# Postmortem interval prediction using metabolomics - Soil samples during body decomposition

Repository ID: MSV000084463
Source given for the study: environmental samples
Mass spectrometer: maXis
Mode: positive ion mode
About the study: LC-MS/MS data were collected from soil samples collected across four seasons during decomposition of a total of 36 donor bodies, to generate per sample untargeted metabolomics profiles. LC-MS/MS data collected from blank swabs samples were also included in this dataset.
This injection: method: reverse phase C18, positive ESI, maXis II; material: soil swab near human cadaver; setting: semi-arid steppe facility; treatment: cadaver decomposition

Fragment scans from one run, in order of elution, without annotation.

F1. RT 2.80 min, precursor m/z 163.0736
91.055 <9>
105.033 <31>
106.024 <16>
134.106 <12>
139.991 <13>
163.072 <100>

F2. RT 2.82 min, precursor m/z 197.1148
104.999 <17>
105.033 <13>
125.830 <6>
137.044 <21>
137.086 <13>
151.831 <6>
161.097 <19>
174.973 <15>
179.073 <33>
179.107 <100>

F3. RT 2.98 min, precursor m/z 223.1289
99.047 <1>
105.022 <1>
121.103 <1>
126.097 <1>
139.084 <1>
163.070 <1>
163.106 <1>
164.104 <1>
165.081 <1>
182.988 <2>
183.088 <1>
205.079 <1>
205.117 <1>
206.985 <1>
207.124 <1>
207.146 <1>
223.129 <100>

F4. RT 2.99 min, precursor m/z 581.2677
181.045 <4>
239.121 <3>
249.088 <3>
249.150 <3>
265.139 <16>
267.156 <100>
268.118 <3>
268.152 <16>
269.137 <4>
285.138 <3>
297.128 <3>
297.163 <3>
301.056 <4>
317.016 <3>
319.041 <3>
319.119 <4>
320.101 <3>
337.098 <24>
337.922 <3>
338.058 <4>
338.112 <7>
359.124 <3>
365.150 <10>
367.141 <3>
578.103 <3>
578.229 <65>
579.136 <4>
579.234 <27>

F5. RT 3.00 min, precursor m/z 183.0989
88.109 <2>
89.055 <4>
95.086 <9>
107.086 <6>
112.959 <5>
113.946 <6>
125.093 <4>
141.098 <6>
148.102 <6>
159.970 <4>
165.055 <3>
165.086 <8>
165.130 <6>
166.130 <4>
183.098 <100>

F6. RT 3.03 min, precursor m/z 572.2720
163.059 <25>
163.073 <22>
167.071 <100>
168.071 <25>
181.024 <21>
181.082 <38>
193.089 <33>
201.086 <24>
205.087 <32>
219.096 <24>
249.104 <33>
261.097 <23>
262.057 <20>
307.091 <25>
307.138 <19>
309.051 <19>
337.075 <44>
337.104 <55>
338.120 <36>
365.144 <36>
405.187 <80>
406.199 <46>
423.123 <26>
423.164 <19>
423.200 <87>
424.180 <20>
425.203 <38>
492.050 <20>

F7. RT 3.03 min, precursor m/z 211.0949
84.963 <46>
87.034 <43>
98.032 <40>
105.013 <62>
105.035 <64>
106.039 <27>
113.094 <49>
123.077 <33>
125.061 <36>
149.036 <100>
149.065 <63>
153.088 <22>
164.101 <32>
178.061 <32>
187.075 <45>
192.118 <33>
193.115 <31>
195.120 <33>

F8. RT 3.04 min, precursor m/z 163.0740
89.057 <49>
105.034 <100>
107.069 <24>
113.962 <35>
121.067 <11>
136.961 <44>
139.978 <30>

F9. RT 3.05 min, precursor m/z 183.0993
91.057 <3>
95.086 <8>
111.079 <4>
125.098 <11>
137.099 <3>
141.957 <3>
155.141 <4>
165.084 <9>
167.106 <6>
177.045 <3>
179.029 <3>
183.099 <100>

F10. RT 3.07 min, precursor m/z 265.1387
91.054 <1>
95.078 <1>
97.071 <1>
101.042 <1>
165.049 <1>
165.069 <1>
173.056 <1>
175.081 <1>
180.095 <1>
189.065 <1>
190.046 <1>
190.070 <1>
205.086 <4>
206.086 <1>
209.109 <2>
217.074 <1>
217.094 <1>
223.067 <1>
223.087 <2>
229.141 <1>
231.144 <1>
234.885 <1>
236.092 <1>
249.107 <2>
249.146 <1>
263.082 <2>
263.118 <2>
265.138 <100>

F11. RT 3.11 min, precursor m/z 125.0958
97.103 <14>
102.961 <21>
107.057 <10>
107.091 <23>
125.094 <100>

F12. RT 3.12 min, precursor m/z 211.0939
99.035 <4>
99.080 <4>
101.054 <4>
105.034 <13>
107.070 <6>
132.057 <3>
149.018 <5>
149.063 <29>
150.059 <4>
164.093 <4>
182.090 <4>
193.122 <4>
207.049 <7>
211.093 <100>

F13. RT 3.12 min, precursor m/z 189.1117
97.097 <44>
97.992 <27>
99.052 <28>
109.067 <23>
125.100 <100>
143.096 <23>
144.102 <21>
158.103 <19>
171.095 <67>
175.081 <24>
177.030 <20>

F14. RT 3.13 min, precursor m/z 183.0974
97.072 <6>
99.045 <5>
107.084 <4>
107.957 <5>
114.973 <5>
125.033 <4>
125.092 <6>
127.004 <9>
139.108 <4>
141.953 <5>
151.056 <2>
159.951 <5>
159.972 <5>
165.080 <8>
165.127 <4>
167.091 <5>
177.981 <5>
183.098 <100>

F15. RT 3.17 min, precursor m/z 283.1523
93.067 <3>
97.105 <8>
99.044 <4>
127.078 <4>
133.058 <5>
133.104 <4>
143.103 <4>
153.057 <3>
155.099 <5>
157.120 <8>
163.085 <3>
176.157 <3>
182.158 <3>
185.156 <3>
187.116 <6>
189.123 <4>
199.148 <3>
203.154 <4>
247.097 <3>
247.143 <4>
247.237 <9>
248.223 <6>
264.103 <5>
265.183 <3>
265.247 <8>
266.230 <3>
281.149 <4>
283.150 <100>

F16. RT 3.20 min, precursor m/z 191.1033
100.088 <8>
101.044 <11>
109.065 <10>
119.085 <14>
121.103 <8>
125.092 <11>
149.955 <3>
151.071 <14>
165.085 <10>
173.126 <25>
191.105 <100>

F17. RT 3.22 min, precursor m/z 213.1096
107.074 <12>
109.064 <8>
121.098 <10>
148.993 <14>
150.035 <10>
171.040 <8>
171.103 <11>
172.946 <9>
191.099 <8>
192.133 <13>
194.111 <10>
195.109 <11>
195.142 <10>
197.111 <6>
213.107 <100>

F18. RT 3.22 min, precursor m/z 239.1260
99.086 <10>
105.030 <22>
109.029 <6>
110.034 <8>
113.967 <5>
119.089 <7>
163.078 <23>
163.118 <12>
165.090 <5>
175.072 <9>
179.077 <8>
179.098 <5>
181.063 <3>
182.123 <9>
199.072 <9>
205.088 <9>
207.031 <8>
215.070 <6>
221.111 <4>
221.161 <7>
223.133 <7>
233.002 <6>
236.016 <6>
237.075 <14>
237.224 <14>
239.124 <100>

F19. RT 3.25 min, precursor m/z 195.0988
133.085 <21>
149.090 <14>
149.135 <18>
177.048 <20>
195.098 <100>

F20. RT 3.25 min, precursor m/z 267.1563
81.068 <9>
93.059 <10>
123.104 <6>
133.082 <11>
153.069 <3>
179.111 <5>
191.102 <12>
193.065 <6>
193.085 <8>
197.989 <11>
205.123 <5>
209.076 <4>
209.121 <8>
210.113 <7>
211.134 <10>
230.121 <6>
231.143 <5>
232.138 <4>
233.138 <5>
243.055 <7>
249.101 <6>
249.134 <13>
251.216 <7>
256.928 <6>
265.115 <6>
265.144 <9>
265.248 <7>
267.156 <100>

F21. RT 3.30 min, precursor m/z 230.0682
79.054 <34>
105.038 <53>
111.008 <50>
116.042 <28>
125.051 <47>
127.039 <60>
135.117 <39>
143.070 <35>
149.072 <44>
150.052 <100>
156.053 <53>
173.060 <42>
189.091 <53>
193.113 <50>
209.039 <23>
211.116 <45>
211.145 <54>
212.085 <22>
215.052 <25>

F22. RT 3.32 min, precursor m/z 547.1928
181.056 <2>
231.055 <2>
233.077 <15>
234.079 <4>
267.109 <2>
307.190 <5>
335.195 <3>
337.104 <100>
338.100 <16>
384.192 <2>
545.236 <3>

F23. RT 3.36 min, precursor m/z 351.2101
111.019 <8>
149.062 <6>
164.052 <11>
173.049 <12>
181.049 <8>
183.068 <7>
185.117 <7>
199.149 <7>
207.078 <8>
209.073 <6>
214.068 <8>
221.129 <7>
232.017 <7>
232.081 <6>
235.091 <13>
243.035 <7>
247.130 <7>
279.166 <10>
282.169 <6>
307.141 <42>
327.051 <7>
328.088 <6>
333.170 <6>
334.215 <12>
349.114 <10>
349.167 <23>
349.189 <21>
351.214 <100>

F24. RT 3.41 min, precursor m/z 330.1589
99.076 <10>
111.985 <8>
127.974 <8>
143.104 <23>
147.064 <9>
149.060 <100>
152.055 <9>
152.117 <8>
155.041 <11>
156.922 <8>
173.021 <8>
191.058 <9>
208.032 <9>
230.002 <8>
230.045 <15>
247.078 <9>
274.091 <9>
287.072 <9>
287.132 <14>
289.129 <9>
295.197 <8>
305.105 <11>
306.101 <11>
307.107 <10>
312.223 <9>
313.174 <11>
324.078 <9>
328.137 <8>

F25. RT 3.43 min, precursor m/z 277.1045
104.977 <3>
105.036 <9>
119.086 <4>
149.022 <3>
161.057 <16>
162.038 <4>
163.093 <4>
166.135 <3>
171.043 <3>
173.048 <4>
173.121 <4>
178.059 <5>
178.108 <3>
179.089 <4>
189.010 <4>
199.071 <5>
207.084 <4>
212.003 <3>
215.002 <5>
217.042 <5>
233.985 <3>
234.070 <3>
235.130 <5>
243.210 <3>
259.052 <5>
259.196 <3>
269.130 <3>
277.101 <100>

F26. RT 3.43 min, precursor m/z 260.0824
93.065 <71>
96.940 <39>
99.083 <55>
105.036 <81>
105.078 <57>
109.066 <70>
127.083 <80>
147.052 <67>
155.102 <63>
161.053 <100>
187.097 <44>
189.129 <43>
199.116 <50>
203.058 <55>
203.130 <58>
211.203 <60>
221.075 <44>
223.133 <83>
225.127 <63>
225.144 <80>
242.087 <49>
242.151 <56>
243.125 <93>
243.155 <62>
245.097 <62>
245.159 <55>
258.156 <48>
258.177 <45>

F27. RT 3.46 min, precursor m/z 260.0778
97.102 <46>
105.033 <46>
117.024 <49>
117.088 <70>
127.093 <37>
139.109 <60>
159.119 <50>
163.117 <48>
189.098 <42>
198.961 <34>
199.147 <30>
200.995 <42>
207.069 <19>
207.140 <21>
209.067 <100>
213.076 <45>
225.147 <46>
237.054 <68>
241.169 <46>
243.139 <32>
243.170 <19>
243.202 <47>
247.257 <35>
251.075 <41>
257.068 <33>
258.165 <34>

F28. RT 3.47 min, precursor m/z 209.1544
93.057 <42>
95.064 <19>
99.052 <22>
105.033 <47>
109.096 <21>
111.067 <22>
115.013 <22>
121.098 <19>
123.122 <19>
127.077 <56>
127.117 <18>
133.106 <41>
135.078 <17>
135.125 <23>
148.999 <17>
149.028 <33>
149.059 <100>
151.093 <20>
153.088 <81>
163.146 <25>
166.112 <18>
169.089 <20>
173.132 <32>
178.988 <23>
181.081 <17>
182.087 <22>
191.140 <35>
194.132 <23>

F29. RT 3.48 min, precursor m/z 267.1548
87.048 <8>
107.090 <8>
119.052 <7>
123.060 <6>
143.109 <6>
155.078 <6>
157.089 <6>
160.989 <9>
168.114 <5>
179.076 <5>
191.111 <5>
193.050 <6>
198.005 <8>
215.021 <5>
225.020 <7>
235.096 <6>
244.069 <5>
245.044 <5>
247.145 <8>
249.089 <6>
249.121 <6>
249.149 <10>
249.171 <5>
250.085 <6>
251.145 <10>
265.147 <10>
265.254 <8>
267.154 <100>

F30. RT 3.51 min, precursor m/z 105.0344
95.057 <17>
105.035 <100>

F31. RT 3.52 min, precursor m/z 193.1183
119.085 <3>
133.072 <4>
135.111 <3>
140.921 <2>
147.074 <6>
159.883 <1>
174.113 <3>
176.125 <3>
177.045 <3>
177.080 <3>
177.118 <5>
189.025 <4>
193.120 <100>

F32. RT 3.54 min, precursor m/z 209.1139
80.052 <2>
99.046 <5>
105.021 <3>
105.036 <4>
107.083 <4>
110.063 <2>
121.026 <2>
121.107 <2>
123.114 <2>
126.095 <2>
127.064 <3>
133.099 <3>
135.069 <2>
149.060 <20>
149.129 <2>
153.091 <5>
154.092 <2>
163.152 <2>
165.086 <2>
167.113 <2>
175.152 <2>
177.061 <2>
181.089 <2>
187.033 <2>
191.056 <3>
191.109 <5>
191.144 <7>
209.113 <100>

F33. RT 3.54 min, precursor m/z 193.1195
109.072 <6>
131.083 <7>
132.034 <9>
135.070 <6>
143.077 <10>
149.092 <4>
149.115 <12>
151.044 <8>
165.079 <7>
175.051 <7>
175.142 <5>
177.112 <10>
193.117 <100>

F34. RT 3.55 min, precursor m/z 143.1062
95.085 <19>
107.089 <36>
114.107 <24>
116.003 <13>
125.091 <50>
125.122 <17>
143.104 <100>

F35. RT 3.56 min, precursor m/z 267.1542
93.064 <6>
99.030 <6>
123.045 <4>
126.129 <4>
129.086 <6>
149.904 <6>
151.073 <4>
153.033 <5>
160.991 <4>
164.110 <3>
170.060 <9>
177.098 <3>
209.071 <5>
211.096 <4>
219.095 <5>
222.117 <4>
238.113 <4>
240.101 <4>
249.093 <5>
249.117 <8>
249.193 <4>
259.085 <4>
265.100 <5>
265.128 <3>
267.156 <100>

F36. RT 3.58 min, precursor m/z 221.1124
105.036 <16>
163.049 <16>
179.110 <9>
185.155 <10>
205.122 <12>
208.961 <10>
221.111 <100>

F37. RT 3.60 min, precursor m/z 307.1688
97.058 <33>
107.048 <77>
108.047 <32>
115.085 <44>
131.041 <39>
147.117 <59>
157.057 <29>
159.089 <40>
167.103 <71>
169.028 <36>
187.117 <100>
189.103 <42>
189.131 <29>
195.109 <42>
209.072 <35>
213.123 <63>
215.025 <41>
231.126 <32>
235.071 <41>
245.026 <65>
250.047 <34>
253.145 <32>
273.178 <42>
283.019 <34>
288.172 <35>
289.167 <48>
291.154 <32>
291.203 <61>

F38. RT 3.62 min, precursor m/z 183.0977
88.933 <4>
95.083 <5>
125.063 <5>
133.017 <6>
133.087 <4>
141.961 <10>
165.094 <7>
183.094 <100>

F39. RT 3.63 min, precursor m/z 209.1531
93.017 <21>
95.081 <20>
99.044 <14>
105.036 <37>
106.031 <26>
109.097 <18>
124.084 <21>
127.116 <21>
145.117 <12>
149.061 <33>
151.085 <12>
153.084 <12>
163.086 <41>
163.108 <30>
167.112 <40>
173.115 <16>
190.134 <23>
191.065 <17>
191.097 <16>
191.134 <24>
209.156 <100>

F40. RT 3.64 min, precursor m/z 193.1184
105.026 <30>
111.999 <49>
123.082 <40>
133.083 <54>
148.121 <37>
151.097 <16>
161.064 <38>
175.097 <43>
175.136 <63>
177.050 <60>
177.118 <45>
189.047 <100>

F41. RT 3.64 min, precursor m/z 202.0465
102.036 <38>
155.143 <96>
165.072 <100>
183.107 <36>
183.140 <89>

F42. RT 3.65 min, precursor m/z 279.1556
105.036 <12>
107.084 <7>
112.973 <12>
125.062 <8>
135.114 <14>
159.116 <13>
163.068 <6>
181.119 <7>
185.012 <6>
193.170 <9>
194.088 <7>
232.080 <12>
233.044 <10>
237.116 <8>
243.101 <10>
245.140 <19>
245.240 <9>
249.099 <2>
250.979 <7>
253.058 <11>
261.125 <12>
279.154 <100>

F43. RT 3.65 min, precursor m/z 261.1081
107.055 <63>
124.080 <70>
139.104 <96>
143.104 <14>
159.096 <75>
163.076 <100>
167.107 <33>
195.058 <68>
196.978 <75>
201.048 <87>
209.033 <42>
209.076 <46>
213.065 <70>
225.142 <68>
235.078 <62>
243.190 <76>
245.093 <70>
253.076 <29>
259.119 <83>

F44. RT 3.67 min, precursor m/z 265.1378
94.067 <8>
99.086 <9>
105.026 <7>
107.047 <9>
108.958 <9>
113.008 <6>
123.040 <9>
137.057 <6>
165.078 <10>
167.066 <7>
179.000 <6>
179.066 <7>
192.113 <9>
205.122 <8>
207.027 <7>
207.057 <6>
207.104 <10>
209.054 <13>
209.100 <11>
223.075 <9>
224.057 <10>
235.093 <7>
245.009 <7>
245.138 <7>
247.123 <12>
249.113 <6>
263.129 <7>
265.136 <100>

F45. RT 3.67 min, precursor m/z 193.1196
99.050 <6>
105.028 <5>
106.016 <11>
107.067 <14>
117.993 <5>
133.104 <6>
135.062 <7>
135.085 <16>
139.099 <10>
174.117 <8>
175.078 <6>
175.115 <7>
177.099 <11>
183.043 <6>
193.120 <100>

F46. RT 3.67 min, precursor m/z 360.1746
105.036 <20>
111.077 <4>
113.057 <5>
163.075 <100>
164.076 <20>
165.061 <4>
167.073 <4>
181.086 <4>
183.100 <7>
189.960 <4>
199.067 <4>
221.124 <4>
223.082 <5>
225.153 <4>
227.124 <4>
233.072 <4>
237.076 <4>
247.147 <5>
255.092 <4>
264.141 <4>
289.126 <4>
315.145 <4>
317.197 <5>
324.183 <5>
325.200 <5>
339.182 <4>
341.101 <4>
358.191 <4>

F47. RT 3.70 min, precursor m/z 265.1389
95.042 <3>
95.074 <6>
103.046 <4>
108.039 <6>
109.059 <5>
109.105 <7>
121.035 <6>
160.989 <6>
178.998 <8>
179.061 <7>
190.060 <5>
201.055 <3>
207.093 <6>
209.099 <9>
211.163 <5>
218.078 <7>
225.000 <6>
247.084 <8>
249.140 <6>
253.109 <11>
254.066 <5>
255.085 <7>
263.108 <9>
263.242 <8>
265.138 <100>

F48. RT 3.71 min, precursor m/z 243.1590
98.070 <60>
99.036 <66>
112.086 <27>
143.111 <45>
146.109 <50>
152.112 <43>
165.094 <40>
167.065 <28>
167.113 <42>
179.019 <54>
183.167 <45>
185.123 <63>
188.030 <34>
191.069 <36>
191.143 <100>
192.148 <26>
199.142 <66>
203.125 <29>
208.145 <48>
209.104 <41>
209.157 <76>
211.136 <37>
211.158 <42>
220.079 <36>
224.112 <18>
225.151 <47>
233.095 <21>

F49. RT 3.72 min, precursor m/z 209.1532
99.046 <43>
105.008 <14>
105.031 <30>
105.076 <24>
109.106 <20>
123.084 <27>
141.075 <19>
149.051 <100>
163.094 <24>
167.074 <20>
167.138 <26>
174.134 <16>
175.099 <17>
175.154 <20>
191.154 <24>
193.113 <19>
209.157 <75>

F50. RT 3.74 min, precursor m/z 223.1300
105.995 <19>
137.099 <16>
163.067 <8>
177.107 <24>
179.150 <15>
205.124 <24>
205.154 <17>
221.094 <20>
223.130 <100>

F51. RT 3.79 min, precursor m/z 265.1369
109.062 <7>
111.007 <13>
121.100 <9>
123.045 <8>
125.097 <9>
129.055 <14>
141.096 <11>
143.111 <5>
160.998 <9>
177.091 <17>
179.059 <9>
180.108 <5>
190.064 <17>
207.088 <11>
207.113 <12>
211.146 <11>
225.033 <7>
231.119 <6>
233.267 <15>
241.080 <7>
242.066 <15>
245.159 <8>
249.114 <13>
249.145 <9>
251.068 <7>
259.854 <14>
263.152 <6>
265.141 <100>
